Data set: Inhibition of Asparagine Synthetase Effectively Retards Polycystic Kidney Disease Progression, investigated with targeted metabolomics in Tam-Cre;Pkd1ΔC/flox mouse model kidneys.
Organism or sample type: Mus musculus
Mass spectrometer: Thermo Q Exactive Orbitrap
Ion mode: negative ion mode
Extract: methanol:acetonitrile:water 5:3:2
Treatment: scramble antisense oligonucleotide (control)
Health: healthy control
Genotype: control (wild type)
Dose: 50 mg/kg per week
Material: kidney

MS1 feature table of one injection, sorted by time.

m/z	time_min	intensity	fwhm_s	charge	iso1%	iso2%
91.394	2.39	1.7e5	2	-	-	-
543.390	2.39	1.7e5	1	-	-	-
309.174	2.39	1.0e5	5	-	-	-
185.082	2.39	9.0e4	12	-	-	-
136.965	2.39	6.9e4	2	-	-	-
547.422	2.40	8.6e4	8	-	-	-
369.259	2.40	6.8e4	5	-	-	-
74.025	2.40	6.1e4	2	-	-	-
297.280	2.40	3.7e5	4	-	-	-
487.419	2.40	8.0e4	2	-	-	-
65.015	2.41	7.1e4	7	-	-	-
704.569	2.41	7.0e4	2	-	-	-
85.030	2.41	6.7e4	6	-	-	-
285.083	2.41	6.5e4	1	-	-	-
85.725	2.41	6.0e5	1	-	-	-
873.565	2.41	4.0e5	2	1	78	-
775.549	2.41	1.9e5	5	-	-	-
908.537	2.41	9.6e4	3	-	-	-
160.038	2.41	7.8e4	5	-	-	-
97.066	2.41	7.5e4	7	-	-	-
299.223	2.41	7.0e4	1	-	-	-
158.941	2.41	6.8e4	3	-	-	-
599.507	2.41	6.2e4	2	-	-	-
315.254	2.42	1.6e5	2	-	-	-
217.072	2.42	8.4e4	1	-	-	-
794.534	2.42	3.2e5	5	-	-	-
85.836	2.42	3.1e5	2	-	-	-
871.443	2.42	1.6e5	3	1	60	-
249.186	2.42	1.3e5	1	-	-	-
375.278	2.42	1.1e5	4	-	-	-
605.407	2.42	1.0e5	2	-	-	-
229.072	2.42	1.0e5	11	-	-	-
213.077	2.42	9.3e4	5	-	-	-
521.387	2.42	8.0e4	3	-	-	-
631.498	2.42	8.0e4	3	-	-	-
183.005	2.42	6.3e4	3	-	-	-
786.508	2.42	7.1e5	3	1	45	-
256.236	2.42	1.2e5	3	-	-	-
589.336	2.42	9.3e4	8	-	-	-
557.333	2.42	8.8e4	2	-	-	-
143.035	2.42	7.6e4	14	-	-	-
305.192	2.42	7.6e4	3	-	-	-
223.028	2.42	7.1e4	2	-	-	-
526.203	2.42	6.9e4	11	-	-	-
136.863	2.43	2.2e5	3	-	-	-
461.349	2.43	8.8e4	3	-	-	-
275.054	2.43	8.2e4	5	-	-	-
119.035	2.43	7.2e4	11	-	-	-
736.492	2.43	7.1e4	2	-	-	-
389.254	2.43	6.3e4	2	-	-	-
673.563	2.43	4.2e5	1	1	50	-
607.443	2.43	1.5e5	1	-	-	-
344.170	2.43	8.7e4	3	-	-	-
168.989	2.43	8.7e4	8	-	-	-
828.576	2.43	7.1e4	7	-	-	-
116.932	2.44	6.0e5	1	-	-	-
564.344	2.44	1.2e5	3	-	-	-
164.021	2.44	8.3e4	2	-	-	-
207.106	2.44	7.9e4	5	-	-	-
580.360	2.44	6.7e4	5	-	-	-
443.260	2.44	6.0e4	3	-	-	-
361.187	2.44	1.9e5	1	-	-	-
301.166	2.44	1.6e5	2	-	-	-
323.296	2.44	9.4e4	2	-	-	-
145.051	2.45	2.5e5	3	-	-	-
115.040	2.45	1.5e5	5	-	-	-
895.535	2.45	8.2e4	3	-	-	-
96.009	2.45	6.8e4	3	-	-	-
140.986	2.45	8.4e4	7	-	-	-
242.176	2.45	7.1e4	2	-	-	-
136.863	2.46	1.9e5	2	-	-	-
483.041	2.46	1.4e5	1	-	-	-
287.114	2.46	8.9e4	19	-	-	-
327.180	2.46	8.9e4	6	-	-	-
99.020	2.46	7.7e4	4	-	-	-
723.479	2.46	6.1e4	3	-	-	-
426.187	2.46	2.2e5	5	-	-	-
807.502	2.46	2.1e5	4	-	-	-
743.487	2.46	1.6e5	2	-	-	-
305.179	2.46	8.9e4	4	-	-	-
850.561	2.46	6.4e4	6	-	-	-
375.308	2.47	1.0e5	5	-	-	-
865.579	2.47	7.7e4	4	-	-	-
742.482	2.47	7.6e4	4	-	-	-
308.198	2.47	6.3e4	2	-	-	-
269.212	2.47	4.3e5	2	1	16	-
392.284	2.47	2.3e5	26	-	-	-
160.937	2.47	1.6e5	5	-	-	-
397.254	2.47	7.4e4	9	-	-	-
737.476	2.47	1.2e5	3	-	-	-
221.082	2.47	1.1e5	4	-	-	-
653.459	2.47	8.6e4	4	-	-	-
744.491	2.47	8.5e4	4	-	-	-
342.247	2.47	7.9e4	6	-	-	-
820.562	2.47	7.9e4	6	-	-	-
599.508	2.47	7.8e4	1	-	-	-
726.500	2.47	7.4e4	4	-	-	-
214.859	2.47	6.6e4	9	-	-	-
419.338	2.47	6.3e4	3	-	-	-
369.301	2.48	2.2e5	2	-	-	-
